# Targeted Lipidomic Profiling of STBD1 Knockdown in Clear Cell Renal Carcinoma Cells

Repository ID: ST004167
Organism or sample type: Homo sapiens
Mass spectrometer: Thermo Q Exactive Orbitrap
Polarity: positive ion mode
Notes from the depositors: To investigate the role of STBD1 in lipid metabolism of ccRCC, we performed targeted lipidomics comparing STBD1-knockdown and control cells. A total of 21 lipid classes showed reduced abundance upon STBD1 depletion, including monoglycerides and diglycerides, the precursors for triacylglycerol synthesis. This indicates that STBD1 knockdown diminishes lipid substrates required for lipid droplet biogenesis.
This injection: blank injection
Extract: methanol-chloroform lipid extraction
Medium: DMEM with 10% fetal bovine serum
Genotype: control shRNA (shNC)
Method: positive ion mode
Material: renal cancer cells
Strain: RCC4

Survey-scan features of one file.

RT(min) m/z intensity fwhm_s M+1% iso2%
16.28 913.8921 4.3e6 6 69 24
16.28 871.8453 4.1e6 6 58 20
16.28 1646.5185 4.1e6 6 110 80
16.28 899.8761 3.5e6 6 68 20
16.28 857.8307 3.3e6 6 69 19
16.28 856.8097 2.4e6 6 - -
16.28 885.8605 2.2e6 6 52 -
16.28 833.7466 1.8e6 6 - -
16.28 850.7283 1.8e6 6 60 37
16.28 843.8132 1.7e6 6 49 18
16.28 569.5405 1.6e6 6 - -
16.28 207.3202 1.2e6 6 - -
16.28 855.8135 1.1e6 6 - -
16.28 207.5710 9.9e5 6 - -
16.28 892.7116 8.0e5 6 51 -
16.28 207.4465 6.2e5 6 - -
16.28 415.2116 6.0e5 223 35 -
16.30 848.7698 9.3e6 6 63 19
16.30 827.7100 1.4e6 8 55 -
16.30 801.6947 6.5e5 8 61 -
16.30 549.4872 6.1e5 6 - -
16.30 577.5190 5.4e5 9 - -
16.33 874.7855 4.5e6 8 62 20
16.33 853.7255 2.1e6 8 49 -
16.33 1498.4108 1.8e6 9 - -
16.35 900.8016 1.9e6 8 64 27
16.35 879.7409 1.7e6 6 51 21
16.38 905.7569 8.3e5 8 67 22
16.44 810.7546 7.7e5 6 54 16
16.46 862.7860 2.3e6 6 59 21
16.46 836.7701 2.2e6 6 55 17
16.46 1573.4308 2.1e6 5 115 106
16.46 952.8327 1.9e6 8 68 -
16.46 1572.4298 1.2e6 5 - -
16.46 926.8170 1.2e6 13 72 -
16.46 867.7413 1.1e6 6 64 18
16.46 888.8016 1.0e6 6 61 -
16.46 841.7254 9.4e5 8 58 18
16.46 957.7880 8.3e5 8 64 -
16.46 931.7725 5.4e5 13 68 21
16.46 893.7569 4.9e5 6 64 21
16.49 978.8484 7.4e5 7 76 31
16.55 831.9002 2.4e6 6 60 -
16.60 850.7856 4.7e7 6 58 19
16.60 876.8012 4.2e7 6 65 22
16.60 824.7699 2.5e7 6 59 18
16.60 902.8168 1.3e7 6 71 26
16.60 855.7408 7.2e6 6 57 20
16.60 881.7565 6.5e6 6 60 22
16.60 829.7252 3.6e6 6 55 16
16.60 577.5190 3.5e6 6 46 14
16.60 551.5033 3.4e6 6 39 8
16.60 907.7723 2.4e6 8 67 18
16.60 603.5346 1.1e6 6 39 -
16.60 892.8323 1.1e6 6 49 -
16.60 960.8954 1.0e6 6 62 23
16.60 934.8784 9.3e5 6 83 22
16.60 1646.4506 8.9e5 5 140 -
16.60 920.8625 8.2e5 6 52 -
16.60 1651.4463 8.0e5 5 - -
16.60 918.8480 7.7e5 6 86 -
16.60 908.8628 6.7e5 6 69 -
16.60 946.8782 6.3e5 6 53 -
16.60 894.8447 5.8e5 6 59 -
16.60 871.7148 5.5e5 6 59 -
16.60 897.7314 5.0e5 8 78 36
16.60 906.8469 4.7e5 6 60 -
16.63 369.3514 8.0e5 6 - -
16.65 928.8324 1.2e6 10 59 38
16.71 1724.4659 7.1e5 5 - -
16.73 864.8013 4.5e6 7 62 20
16.73 890.8169 3.6e6 7 66 -
16.73 838.7857 1.8e6 7 54 18
16.73 869.7567 1.6e6 7 63 21
16.73 895.7722 1.3e6 7 62 -
16.73 980.8639 1.2e6 8 62 -
16.73 916.8324 9.2e5 7 70 -
16.73 808.7751 7.5e5 7 61 -
16.73 843.7413 7.2e5 7 49 -
16.73 813.7305 7.1e5 7 49 -
16.73 453.2286 6.1e5 11 - -
16.73 509.4928 5.8e5 5 - -
16.76 954.8479 1.5e6 8 69 -
16.76 834.7908 7.5e5 6 62 22
16.76 537.5242 6.3e5 6 47 -
16.79 369.3514 6.6e7 6 30 4
16.79 680.6329 2.0e6 5 - -
16.79 338.3416 6.8e5 273 - -
16.84 930.8483 5.2e6 8 66 27
16.84 935.8042 8.6e5 6 60 -
16.87 878.8171 6.3e7 6 62 19
16.87 852.8014 4.6e7 6 59 18
16.87 904.8326 3.0e7 6 66 22
16.87 883.7721 1.0e7 6 64 15
16.87 857.7567 7.1e6 6 60 16
16.87 909.7877 5.0e6 6 58 19
16.87 579.5349 5.0e6 6 37 8
16.87 605.5503 2.8e6 6 37 10
16.87 551.5033 2.4e6 6 43 -
16.87 577.5189 2.0e6 6 45 -
